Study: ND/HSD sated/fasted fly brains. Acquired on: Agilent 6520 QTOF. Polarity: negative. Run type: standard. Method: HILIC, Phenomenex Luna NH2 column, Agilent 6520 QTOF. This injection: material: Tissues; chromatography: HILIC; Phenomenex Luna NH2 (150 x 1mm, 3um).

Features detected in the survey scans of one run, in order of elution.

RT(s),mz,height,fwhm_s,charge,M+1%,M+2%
1536,259.019,8.2e2,16,-,-,-
1536,630.777,7.9e2,7,-,-,-
1536,350.857,7.4e2,33,-,-,-
1536,293.045,5.7e2,60,-,-,-
1537,285.098,8.5e2,21,-,-,-
1538,150.937,1.5e3,18,-,-,-
1538,133.011,6.9e2,12,-,-,-
1538,211.920,6.7e2,10,-,-,-
1538,596.781,5.8e2,24,-,-,-
1539,167.023,7.4e2,16,-,-,-
1539,271.885,7.3e2,8,-,-,-
1539,98.952,6.2e2,10,-,-,-
1539,535.584,5.8e2,13,-,-,-
1539,416.870,5.7e2,14,-,-,-
1539,494.933,5.6e2,9,-,-,-
1540,208.070,9.8e2,67,-,-,-
1540,983.999,9.3e2,11,-,-,-
1540,209.937,7.6e2,12,-,-,-
1540,259.923,7.1e2,10,-,-,-
1541,339.896,7.0e2,25,-,-,-
1542,116.962,1.4e3,78,-,-,-
1542,535.081,1.1e3,15,-,-,-
1542,295.891,8.9e2,17,-,-,-
1542,175.958,7.8e2,9,-,-,-
1542,249.020,7.2e2,34,-,-,-
1543,194.905,1.7e3,7,-,-,-
1543,691.975,1.3e3,106,-,-,-
1543,968.002,8.2e2,107,-,-,-
1543,276.879,7.2e2,8,-,-,-
1543,373.861,6.6e2,8,-,-,-
1543,656.790,6.4e2,41,-,-,-
1544,165.135,9.4e2,170,-,-,-
1544,404.055,5.8e2,7,-,-,-
1545,283.261,6.1e2,7,-,-,-
1545,329.030,5.5e2,31,-,-,-
1546,150.936,1.5e3,4,-,-,-
1546,233.062,8.7e2,11,-,-,-
1546,390.866,7.0e2,21,-,-,-
1547,168.961,9.7e2,16,-,-,-
1547,248.970,9.5e2,23,-,-,-
1547,350.859,6.5e2,10,-,-,-
1548,235.922,7.2e2,20,-,-,-
1549,138.935,1.5e3,107,-,-,-
1549,330.848,1.5e3,18,-,-,-
1549,233.059,9.2e2,8,-,-,-
1549,177.041,7.4e2,44,-,-,-
1549,276.877,7.0e2,6,-,-,-
1550,285.045,1.2e3,7,-,-,-
1550,508.810,7.0e2,19,-,-,-
1551,295.887,8.0e2,7,-,-,-
1551,348.863,7.1e2,8,-,-,-
1552,492.800,1.3e3,106,-,-,-
1552,350.853,5.6e2,24,-,-,-
1552,268.900,5.5e2,21,-,-,-
1553,270.929,1.3e3,8,-,-,-
1553,551.786,8.1e2,17,-,-,-
1553,248.872,6.6e2,29,-,-,-
1554,442.867,1.1e3,23,-,-,-
1554,271.880,8.0e2,32,-,-,-
1555,366.886,1.6e3,68,-,-,-
1555,362.052,6.2e2,9,-,-,-
1555,120.038,6.0e2,22,-,-,-
1555,290.912,5.4e2,10,-,-,-
1556,312.979,9.6e2,18,-,-,-
1556,259.921,9.2e2,29,-,-,-
1556,175.954,8.0e2,36,-,-,-
1556,283.265,7.6e2,23,-,-,-
1556,193.054,7.6e2,11,-,-,-
1556,365.885,6.5e2,17,-,-,-
1557,330.846,1.1e3,17,-,-,-
1557,672.750,8.0e2,35,-,-,-
1558,285.048,1.3e3,17,-,-,-
1558,152.932,8.4e2,28,-,-,-
1558,494.940,5.7e2,21,-,-,-
1559,984.005,7.7e2,23,-,-,-
1559,596.777,7.6e2,18,-,-,-
1559,141.018,6.2e2,8,-,-,-
1560,168.964,1.0e3,23,-,-,-
1560,270.936,1.0e3,18,-,-,-
1560,417.003,5.6e2,6,-,-,-
1561,257.924,1.4e3,51,-,-,-
1561,1062.014,5.6e2,49,-,-,-
1562,194.938,1.7e3,14,-,-,-
1562,415.873,9.7e2,60,-,-,-
1562,345.010,7.7e2,10,-,-,-
1562,313.902,7.0e2,8,-,-,-
1562,314.898,6.3e2,14,-,-,-
1563,431.834,1.6e3,193,-,-,-
1563,492.800,1.2e3,91,-,-,-
1563,275.880,1.0e3,57,-,-,-
1563,629.747,6.4e2,48,-,-,-
1563,259.022,5.8e2,5,-,-,-
1563,293.044,5.7e2,33,-,-,-
1564,348.858,7.4e2,17,-,-,-
1565,167.021,6.0e2,14,-,-,-
1566,259.921,1.0e3,41,-,-,-
1566,229.010,6.8e2,50,-,-,-
1567,272.881,1.5e3,86,-,-,-
1567,212.913,1.3e3,16,-,-,-
1567,554.813,8.6e2,7,-,-,-
1567,596.789,8.2e2,7,-,-,-
1567,260.918,7.3e2,21,-,-,-
1567,193.053,6.2e2,22,-,-,-
1568,595.779,1.0e3,98,-,-,-
1568,408.009,1.0e3,4,-,-,-
1568,708.775,7.0e2,16,-,-,-
1568,289.032,5.8e2,34,-,-,-
1569,551.797,9.3e2,7,-,-,-
1569,521.977,7.0e2,10,-,-,-
1569,408.868,6.6e2,9,-,-,-
1569,362.054,6.3e2,7,-,-,-
1570,553.818,9.8e2,26,-,-,-
1570,157.946,7.0e2,6,-,-,-
1570,690.760,6.4e2,33,-,-,-
1570,673.757,5.5e2,12,-,-,-
1571,594.775,1.7e3,69,-,-,-
1571,152.933,8.7e2,38,-,-,-
1571,630.783,8.4e2,25,1,41,-
1572,613.784,7.5e2,49,-,-,-
1572,211.916,5.9e2,16,-,-,-
1573,248.974,8.6e2,14,-,-,-
1573,330.848,7.9e2,7,-,-,-
1573,418.913,6.7e2,13,-,-,-
1573,450.941,6.1e2,38,-,-,-
1573,374.861,6.0e2,8,-,-,-
1574,1041.041,1.7e3,221,1,19,-
1574,533.812,1.4e3,88,-,-,-
1574,270.934,1.1e3,22,-,-,-
1574,343.996,8.5e2,20,-,-,-
1574,450.829,6.8e2,12,-,-,-
1574,486.854,6.7e2,19,-,-,-
1574,468.846,6.6e2,10,-,-,-
1574,304.919,5.6e2,15,-,-,-
1575,313.895,1.2e3,20,-,-,-
1575,292.087,1.2e3,22,-,-,-
1575,558.065,1.1e3,29,-,-,-
1575,314.893,1.0e3,13,-,-,-
1575,766.108,8.2e2,24,-,-,-
1575,352.991,8.1e2,30,-,-,-
1575,478.842,6.0e2,21,-,-,-
1575,510.904,5.8e2,22,-,-,-
1575,808.124,5.7e2,10,-,-,-
1576,455.836,1.5e3,32,-,-,-
1576,440.879,1.0e3,8,-,-,-
1576,295.888,1.0e3,37,-,-,-
1576,384.965,8.2e2,20,-,-,-
1576,285.101,8.1e2,8,-,-,-
1576,330.993,8.0e2,55,-,-,-
1576,319.008,7.7e2,4,-,-,-
1576,795.887,7.6e2,20,-,-,-
1576,742.062,6.5e2,25,-,-,-
1576,655.795,5.8e2,20,-,-,-
1577,399.861,9.9e2,36,-,-,-
1577,508.992,9.7e2,16,-,-,-
1577,262.963,7.4e2,18,-,-,-
1577,345.007,6.8e2,23,-,-,-
1577,235.916,6.4e2,6,-,-,-
1577,637.786,6.4e2,21,-,-,-
1577,657.793,6.3e2,19,-,-,-
1577,348.857,6.0e2,8,-,-,-
1577,456.965,5.8e2,15,-,-,-
1577,597.969,5.7e2,17,-,-,-
1578,500.840,1.2e3,17,1,47,-
1578,155.061,1.2e3,27,-,-,-
1578,580.812,9.7e2,23,-,-,-
1578,520.844,7.8e2,14,-,-,-
1578,877.863,6.9e2,17,-,-,-
1578,665.917,6.1e2,16,-,-,-
1578,741.907,5.8e2,12,-,-,-
1578,779.900,5.5e2,11,-,-,-
1579,581.966,1.7e3,4,-,-,-
1579,406.535,1.1e3,23,-,-,-
1579,273.471,1.0e3,9,-,-,-
1579,392.863,8.4e2,18,-,-,-
1579,516.969,7.6e2,11,-,-,-
1579,740.917,7.2e2,15,-,-,-
1579,443.023,6.7e2,15,-,-,-
1579,487.976,6.7e2,15,-,-,-
1579,541.952,6.1e2,17,-,-,-
1580,413.825,1.8e3,87,-,-,-
1580,577.818,1.2e3,24,-,-,-
1580,318.890,1.2e3,53,-,-,-
1580,528.970,1.2e3,17,-,-,-
1580,467.979,1.2e3,12,-,-,-
1580,276.878,1.1e3,24,-,-,-
1580,463.978,1.1e3,17,-,-,-
1580,519.994,1.1e3,18,-,-,-
1580,485.988,1.1e3,15,-,-,-
1580,781.878,9.9e2,14,1,47,-
1580,94.981,9.7e2,15,-,-,-
1580,176.940,9.5e2,15,-,-,-
1580,529.967,8.3e2,10,-,-,-
1580,699.893,7.7e2,17,-,-,-
1580,272.951,7.3e2,11,-,-,-
1580,499.841,7.1e2,15,-,-,-
1580,355.854,6.6e2,18,-,-,-
1580,591.952,6.4e2,13,-,-,-
1580,658.791,6.4e2,20,-,-,-
1580,330.468,6.2e2,11,-,-,-
1580,563.959,5.9e2,12,-,-,-
1580,360.977,5.8e2,15,-,-,-
1580,544.152,5.4e2,11,-,-,-
1581,638.030,1.6e3,26,-,-,-
1581,656.793,1.4e3,22,-,-,-
1581,316.973,1.2e3,13,-,-,-
1581,312.978,1.2e3,14,-,-,-
1581,717.906,1.1e3,17,1,35,37
1581,285.047,1.1e3,8,-,-,-
1581,414.966,1.0e3,14,-,-,-
1581,199.001,1.0e3,76,-,-,-
1581,524.961,9.0e2,13,-,-,-
1581,348.908,7.2e2,8,-,-,-
1581,238.891,6.4e2,13,-,-,-
1581,517.984,6.0e2,6,-,-,-
1581,765.914,5.6e2,12,-,-,-
1582,78.960,1.7e3,17,-,-,-
1582,521.007,1.7e3,12,-,-,-
1582,134.047,1.2e3,20,-,-,-
1582,312.984,1.1e3,25,-,-,-
1582,440.875,1.1e3,18,1,39,63
1582,585.964,1.1e3,13,-,-,-
1582,398.952,1.1e3,14,-,-,-
1582,817.896,9.5e2,11,-,-,-
1582,430.972,7.1e2,8,-,-,-
1582,369.454,6.3e2,6,-,-,-
1582,439.878,5.9e2,15,-,-,-
1582,814.070,5.5e2,10,-,-,-
1583,338.987,1.6e3,37,-,-,-
1583,607.915,1.6e3,9,-,-,-
1583,413.871,1.5e3,43,-,-,-
1583,226.942,1.5e3,21,-,-,-
1583,477.839,1.3e3,30,-,-,-
1583,372.963,1.3e3,11,-,-,-
1583,340.938,1.2e3,24,-,-,-
1583,638.784,1.0e3,23,-,-,-
1583,521.983,9.7e2,19,-,-,-
1583,254.907,9.0e2,11,-,-,-
1583,639.780,6.4e2,23,-,-,-
1583,260.920,6.1e2,15,-,-,-
1583,780.019,5.4e2,11,-,-,-
1584,458.829,1.5e3,40,1,26,-
1584,415.876,1.3e3,5,-,-,-
1584,294.989,1.1e3,24,-,-,-
1584,458.917,7.8e2,9,-,-,-
1584,296.881,7.7e2,24,-,-,-
1584,687.938,7.1e2,15,-,-,-
1584,332.893,7.0e2,31,-,-,-
1585,517.851,1.2e3,23,-,-,-
1585,276.976,7.3e2,21,-,-,-
1585,197.040,7.1e2,15,-,-,-
1585,516.797,6.5e2,21,-,-,-
1586,416.872,1.5e3,39,-,-,-
1586,184.986,1.3e3,37,-,-,-
1586,372.969,1.2e3,7,-,-,-
1586,983.992,7.3e2,28,-,-,-
1586,433.833,5.5e2,81,-,-,-
1587,408.875,1.0e3,15,-,-,-
1587,276.877,9.6e2,8,-,-,-
1587,96.970,8.4e2,41,-,-,-
1587,374.860,7.8e2,8,-,-,-
1587,468.845,7.2e2,9,-,-,-
1587,240.957,6.2e2,16,-,-,-
1588,554.817,9.6e2,23,-,-,-
1588,289.032,8.5e2,9,-,-,-
1588,418.919,7.2e2,9,-,-,-
1588,348.914,6.0e2,15,-,-,-
1589,432.929,9.4e2,29,-,-,-
1589,171.139,7.0e2,48,-,-,-
1590,612.784,1.3e3,26,1,37,42
1590,150.939,1.2e3,24,-,-,-
1590,734.764,6.9e2,4,1,46,-
1590,613.784,5.5e2,16,-,-,-
1591,248.973,8.8e2,15,-,-,-
1591,690.761,6.3e2,44,-,-,-
1591,143.109,5.8e2,24,-,-,-
1592,194.936,1.4e3,24,-,-,-
1592,551.788,8.4e2,14,-,-,-
1592,285.049,8.4e2,7,-,-,-
1592,708.777,7.0e2,14,1,51,-
1592,235.919,6.7e2,37,-,-,-
1593,255.231,9.0e2,11,-,-,-
1594,348.855,9.0e2,12,-,-,-
1595,116.962,1.5e3,30,-,-,-
1595,260.917,6.1e2,9,-,-,-
1595,807.992,5.8e2,37,-,-,-
1596,290.907,6.2e2,15,-,-,-
1597,212.913,1.2e3,28,-,-,-
1597,374.852,7.0e2,20,-,-,-
1598,249.017,5.7e2,15,-,-,-
1598,350.855,5.7e2,32,-,-,-
1599,177.041,8.6e2,38,-,-,-
1599,742.068,5.9e2,97,-,-,-
1600,348.862,9.2e2,13,-,-,-
1601,270.930,1.1e3,17,-,-,-
1601,628.744,1.0e3,72,-,-,-
1601,254.905,7.4e2,11,-,-,-
1602,551.775,8.9e2,10,-,-,-
1602,268.897,6.1e2,8,-,-,-
1603,285.047,1.2e3,29,-,-,-
1603,235.924,6.2e2,8,-,-,-
1603,211.920,5.5e2,12,-,-,-
1604,553.811,6.9e2,39,-,-,-
1604,134.935,5.4e2,27,-,-,-
1605,285.096,8.4e2,62,-,-,-
1605,329.032,5.5e2,20,-,-,-
1606,150.938,1.5e3,28,-,-,-
1606,287.914,1.1e3,10,-,-,-
1606,176.935,8.9e2,17,-,-,-
1606,259.021,6.2e2,10,-,-,-
1607,257.924,1.3e3,58,-,-,-
1608,272.882,1.4e3,46,-,-,-
1608,116.961,1.1e3,23,-,-,-
1608,403.552,7.1e2,12,-,-,-
1608,596.775,6.0e2,18,-,-,-
1609,252.926,7.8e2,10,-,-,-
1610,260.920,7.7e2,26,-,-,-
1610,348.858,7.4e2,14,-,-,-
1610,197.039,7.1e2,20,-,-,-
1610,613.784,5.5e2,9,-,-,-
1611,477.840,6.4e2,36,-,-,-
1611,408.823,5.5e2,34,-,-,-
1612,362.050,1.0e3,132,-,-,-
1612,533.814,8.3e2,14,-,-,-
1612,271.880,7.2e2,19,-,-,-
1612,346.054,6.8e2,12,-,-,-
1612,167.022,6.8e2,17,-,-,-
1612,554.812,6.1e2,34,-,-,-
1612,494.940,5.5e2,31,-,-,-
1613,259.017,5.5e2,9,-,-,-
1615,312.987,1.2e3,11,-,-,-
1615,121.130,1.0e3,57,-,-,-
1615,984.004,5.8e2,25,-,-,-
1615,596.779,5.7e2,9,-,-,-
1616,551.778,8.4e2,14,-,-,-
1616,365.888,7.0e2,32,-,-,-
1616,276.877,6.8e2,23,-,-,-
1616,373.867,5.7e2,55,-,-,-
1617,116.962,9.8e2,35,-,-,-
1617,117.004,5.9e2,14,-,-,-
1618,318.512,1.8e3,27,2,36,-
1618,312.980,1.0e3,33,-,-,-
1618,403.557,6.6e2,15,-,-,-
1619,192.069,5.9e2,7,-,-,-
1620,630.787,7.0e2,9,-,-,-
1621,295.890,8.4e2,60,-,-,-
1622,596.789,8.9e2,8,-,-,-
1622,345.011,6.9e2,85,-,-,-
1623,491.801,1.4e3,79,-,-,-
1623,259.919,1.1e3,28,-,-,-
1623,254.907,7.7e2,15,-,-,-
1623,167.025,5.7e2,21,-,-,-
1624,536.807,1.3e3,25,1,38,-
1624,168.964,9.1e2,62,-,-,-
1624,176.935,8.4e2,10,-,-,-
1626,150.937,1.5e3,19,-,-,-
1626,152.933,8.9e2,21,-,-,-
1626,315.254,5.6e2,20,-,-,-
1626,519.997,5.4e2,30,-,-,-
1627,312.982,1.1e3,8,-,-,-
1627,416.876,7.1e2,8,-,-,-
1627,630.772,6.3e2,13,-,-,-
1628,212.912,1.4e3,15,-,-,-
1628,361.190,7.5e2,40,-,-,-
1629,235.926,9.1e2,11,-,-,-
1629,533.813,7.5e2,21,-,-,-
1629,196.994,5.5e2,15,-,-,-
1630,259.921,9.6e2,16,-,-,-
1630,350.981,9.2e2,9,-,-,-
1630,175.956,7.6e2,57,-,-,-
1630,209.066,7.6e2,43,-,-,-
1630,290.907,6.3e2,6,-,-,-
1630,343.996,6.2e2,24,-,-,-
1631,200.004,9.2e2,9,-,-,-
1631,518.845,6.8e2,27,-,-,-
1632,260.923,6.0e2,9,-,-,-
1633,551.771,9.1e2,35,-,-,-
1634,275.881,1.3e3,40,-,-,-
1634,312.987,1.2e3,29,-,-,-
1634,968.001,8.3e2,72,-,-,-
1634,276.881,7.0e2,12,-,-,-
1634,211.924,7.0e2,14,-,-,-
1634,346.882,6.6e2,7,-,-,-
1635,416.269,1.2e3,36,-,-,-
1635,330.989,1.1e3,9,-,-,-
1635,315.253,8.2e2,19,-,-,-
1635,275.106,6.0e2,17,-,-,-
1635,192.068,5.6e2,16,-,-,-
1636,285.095,1.1e3,7,-,-,-
1636,318.892,8.5e2,10,-,-,-
1636,435.081,7.2e2,12,-,-,-
1636,141.016,6.0e2,15,-,-,-
1636,115.079,5.8e2,11,-,-,-
1637,318.888,1.0e3,41,-,-,-
1637,290.907,7.7e2,24,-,-,-
1637,271.884,7.3e2,20,-,-,-
1637,120.037,6.7e2,15,-,-,-
1637,256.235,6.7e2,5,-,-,-
1638,270.930,8.6e2,9,-,-,-
1638,235.925,7.0e2,14,-,-,-
1638,249.972,6.5e2,9,-,-,-
